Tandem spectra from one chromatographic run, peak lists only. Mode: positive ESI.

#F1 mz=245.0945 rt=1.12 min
"Peak","mz","intensity"
"1","120.0844","1.00"
"2","130.9906","0.07"
"3","133.0262","0.16"
"4","138.9292","0.10"
"5","169.1059","0.07"
"6","172.9962","0.07"
"7","183.0699","0.09"
"8","186.2166","0.53"
"9","187.1866","0.20"
"10","191.0219","0.07"
"11","199.1088","0.32"
"12","200.1864","0.08"
"13","201.1342","0.20"
"14","205.8969","0.09"
"15","211.1781","0.07"
"16","215.0323","0.56"
"17","216.0374","0.09"
"18","217.1086","0.62"
"19","223.9593","0.09"
"20","225.1492","0.23"
"21","227.0441","0.37"
"22","242.0529","0.08"

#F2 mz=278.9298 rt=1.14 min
"Peak","mz","intensity"
"1","109.0651","0.27"
"2","115.0988","0.22"
"3","121.0493","0.40"
"4","135.0999","0.35"
"5","143.0323","0.22"
"6","149.0886","0.65"
"7","151.1433","0.23"
"8","157.1021","1.00"
"9","159.1033","0.23"
"10","163.1277","0.25"
"11","165.0637","0.18"
"12","171.1009","0.34"
"13","176.9608","0.32"
"14","191.0305","0.22"
"15","201.1750","0.18"
"16","207.9763","0.20"
"17","218.9606","0.21"
"18","241.1870","0.68"
"19","243.1306","0.79"
"20","259.1949","0.49"
"21","261.1902","0.66"
"22","264.0212","1.00"

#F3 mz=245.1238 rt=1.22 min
"Peak","mz","intensity"
"1","107.0841","0.08"
"2","120.0662","0.95"
"3","130.9786","0.10"
"4","161.0490","0.12"
"5","173.1648","0.09"
"6","175.0618","0.15"
"7","184.0166","0.10"
"8","185.9983","0.12"
"9","186.2112","0.61"
"10","187.1808","0.32"
"11","188.1763","0.14"
"12","197.1877","0.13"
"13","199.1016","0.09"
"14","201.1597","0.16"
"15","203.0991","0.13"
"16","209.0009","0.15"
"17","215.0978","0.43"
"18","217.0813","1.00"
"19","225.0118","0.14"
"20","227.0096","0.24"
"21","227.2245","0.07"
"22","228.0853","0.29"

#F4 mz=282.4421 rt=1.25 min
"Peak","mz","intensity"
"1","111.1117","0.06"
"2","121.0868","0.07"
"3","123.1653","0.06"
"4","135.0999","0.09"
"5","137.1301","0.04"
"6","149.1031","0.12"
"7","151.0893","0.06"
"8","153.1009","0.06"
"9","163.1280","0.21"
"10","164.9249","0.05"
"11","165.2091","0.08"
"12","177.1946","0.12"
"13","179.1562","0.06"
"14","191.1691","0.18"
"15","245.1703","0.04"
"16","247.2090","1.00"
"17","248.1835","0.18"
"18","263.1957","0.25"
"19","263.8999","0.08"
"20","265.1910","0.64"
"21","265.9213","0.06"
"22","266.2146","0.09"

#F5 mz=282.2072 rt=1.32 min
"Peak","mz","intensity"
"1","109.1486","0.14"
"2","114.1089","0.06"
"3","121.0986","0.13"
"4","123.1033","0.06"
"5","125.0665","0.07"
"6","128.0937","0.07"
"7","135.1407","0.07"
"8","137.0975","0.07"
"9","149.1420","0.24"
"10","163.1403","0.15"
"11","165.1710","0.09"
"12","177.1742","0.06"
"13","195.1540","0.13"
"14","221.0361","0.09"
"15","245.1411","0.13"
"16","247.1902","0.95"
"17","248.2672","0.16"
"18","260.8127","0.06"
"19","263.1116","0.25"
"20","263.9686","0.08"
"21","265.2058","1.00"
"22","266.1409","0.14"

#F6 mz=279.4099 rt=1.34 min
"Peak","mz","intensity"
"1","109.0630","0.18"
"2","135.0661","0.28"
"3","137.0870","0.18"
"4","157.0738","0.61"
"5","163.0982","0.26"
"6","169.9359","0.18"
"7","171.0604","0.39"
"8","178.1051","0.17"
"9","189.2001","0.20"
"10","208.0187","0.20"
"11","209.0475","0.16"
"12","217.1056","0.30"
"13","219.0356","0.22"
"14","233.1258","0.18"
"15","238.0158","0.18"
"16","241.1593","0.18"
"17","242.2722","0.17"
"18","243.1607","0.43"
"19","245.2260","0.22"
"20","261.1746","0.58"
"21","262.2233","0.19"
"22","264.0408","1.00"

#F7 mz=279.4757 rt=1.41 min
"Peak","mz","intensity"
"1","121.0669","0.15"
"2","131.0528","0.13"
"3","135.9944","0.16"
"4","145.1005","0.19"
"5","149.0581","0.17"
"6","157.1048","0.74"
"7","170.0949","0.17"
"8","171.1160","0.40"
"9","177.1072","0.15"
"10","180.9449","0.12"
"11","208.0826","0.36"
"12","209.0956","0.19"
"13","232.9284","0.22"
"14","234.0333","0.23"
"15","236.0240","0.12"
"16","243.1165","0.35"
"17","245.1998","0.25"
"18","261.1859","0.35"
"19","262.0030","0.30"
"20","263.2132","0.21"
"21","264.0011","1.00"
"22","264.9818","0.12"

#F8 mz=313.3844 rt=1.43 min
"Peak","mz","intensity"
"1","109.0111","0.21"
"2","117.1174","0.18"
"3","123.1131","0.20"
"4","133.1473","0.26"
"5","149.0587","0.20"
"6","189.0139","0.27"
"7","230.1078","0.20"
"8","238.2112","0.18"
"9","257.1022","1.00"
"10","262.0532","0.21"
"11","277.2199","0.31"
"12","279.2145","0.20"
"13","284.9285","0.20"
"14","294.1273","0.29"
"15","294.9649","0.23"
"16","295.1942","0.92"
"17","295.3606","0.51"
"18","296.1149","0.47"
"19","296.3610","0.17"
"20","296.9290","0.43"
"21","304.2368","0.19"
"22","309.0844","0.22"

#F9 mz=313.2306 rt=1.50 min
"Peak","mz","intensity"
"1","109.1137","1.00"
"2","112.9596","0.30"
"3","162.9358","0.23"
"4","165.1262","0.47"
"5","172.0569","0.54"
"6","176.0533","0.23"
"7","190.9006","0.28"
"8","219.1952","0.53"
"9","233.0019","0.24"
"10","237.0995","0.41"
"11","251.8973","0.48"
"12","255.1714","0.32"
"13","257.2602","0.40"
"14","266.9419","0.38"
"15","276.9301","0.26"
"16","279.2270","0.26"
"17","293.2591","0.31"
"18","294.0722","0.28"
"19","295.1595","0.46"
"20","296.2628","0.33"
"21","297.0125","0.83"
"22","298.1096","0.23"

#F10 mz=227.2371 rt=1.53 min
"Peak","mz","intensity"
"1","114.1387","0.05"
"2","127.0836","0.03"
"3","135.0276","0.03"
"4","151.0998","0.06"
"5","163.0217","0.02"
"6","164.9280","0.07"
"7","167.0192","0.11"
"8","170.0766","0.02"
"9","179.0218","0.05"
"10","180.0218","0.05"
"11","181.0569","0.05"
"12","183.0918","1.00"
"13","184.0208","0.02"
"14","189.1142","0.02"
"15","191.0843","0.10"
"16","195.0528","0.04"
"17","201.9585","0.03"
"18","207.1134","0.19"
"19","208.9761","0.28"
"20","212.9638","0.04"
"21","224.8657","0.02"

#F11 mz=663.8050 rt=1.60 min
"Peak","mz","intensity"
"1","332.2697","0.03"
"2","449.9001","0.04"
"3","481.1323","0.03"
"4","482.0262","0.05"
"5","495.2673","0.18"
"6","496.2180","0.14"
"7","497.2461","0.03"
"8","529.9057","0.03"
"9","551.2876","0.87"
"10","552.2018","0.22"
"11","553.1493","0.05"
"12","553.3989","0.06"
"13","607.3080","1.00"
"14","607.6183","0.03"
"15","608.3038","0.22"
"16","616.9550","0.04"
"17","617.9931","0.03"
"18","619.7820","0.03"
"19","621.3981","0.03"
"20","645.2617","0.06"
"21","647.2775","0.04"
"22","658.5551","0.03"

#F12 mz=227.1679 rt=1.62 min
"Peak","mz","intensity"
"1","113.9616","0.06"
"2","140.9908","0.02"
"3","147.0074","0.03"
"4","150.9789","0.04"
"5","162.9902","0.04"
"6","165.1115","0.03"
"7","167.0527","0.04"
"8","176.8027","0.03"
"9","183.0198","1.00"
"10","184.2107","0.05"
"11","187.0220","0.05"
"12","190.9587","0.06"
"13","199.1350","0.08"
"14","207.0822","0.23"
"15","207.8923","0.18"
"16","208.0979","0.15"
"17","209.0906","0.30"
"18","222.7723","0.03"

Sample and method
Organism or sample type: Fungi
Acquired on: amaZon X
Preparation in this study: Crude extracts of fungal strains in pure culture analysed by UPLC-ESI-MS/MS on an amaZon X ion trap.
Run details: setting: root endosphere isolate; method: UPLC-ESI-MS/MS, amaZon X; material: crude extract of pure fungal culture
Data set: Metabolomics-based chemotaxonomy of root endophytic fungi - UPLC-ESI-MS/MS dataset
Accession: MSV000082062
